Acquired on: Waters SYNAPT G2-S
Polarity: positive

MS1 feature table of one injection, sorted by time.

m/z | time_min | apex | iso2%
214.1371 | 12.65 | 3.1e2 | -
292.1860 | 12.65 | 2.8e2 | -
417.0413 | 12.73 | 1.1e3 | -
233.9550 | 12.73 | 6.7e2 | -
238.1800 | 12.73 | 5.4e2 | -
431.2357 | 12.73 | 5.1e2 | -
325.2104 | 12.73 | 4.6e2 | -
351.0937 | 12.73 | 4.3e2 | -
136.0619 | 12.73 | 4.1e2 | -
313.1838 | 12.73 | 3.6e2 | -
164.1056 | 12.73 | 3.4e2 | -
196.8792 | 12.73 | 3.3e2 | -
153.8600 | 12.73 | 3.2e2 | -
477.2965 | 12.73 | 3.1e2 | -
195.1114 | 12.73 | 3.0e2 | -
184.1699 | 12.73 | 2.7e2 | -
297.2166 | 12.78 | 9.0e2 | -
601.3319 | 12.78 | 8.5e2 | -
144.9826 | 12.78 | 7.3e2 | -
164.0922 | 12.78 | 3.9e2 | -
613.1875 | 12.78 | 3.4e2 | -
103.0759 | 12.78 | 2.7e2 | -
250.0936 | 12.86 | 1.5e3 | -
836.2444 | 12.86 | 1.4e3 | -
146.9814 | 12.86 | 1.1e3 | -
210.0890 | 12.86 | 4.5e2 | -
357.2067 | 12.86 | 4.3e2 | -
181.1339 | 12.86 | 4.1e2 | -
152.0705 | 12.86 | 2.9e2 | -
347.3141 | 12.86 | 2.2e2 | -
206.0556 | 12.92 | 1.3e3 | -
399.1437 | 12.92 | 8.0e2 | -
486.4987 | 12.92 | 4.4e2 | -
457.2701 | 12.92 | 4.3e2 | -
298.0963 | 12.92 | 4.0e2 | -
173.1294 | 12.92 | 3.6e2 | -
324.3240 | 12.92 | 3.6e2 | -
427.3919 | 12.92 | 3.4e2 | -
614.1662 | 12.92 | 3.1e2 | -
571.3478 | 12.98 | 8.5e2 | -
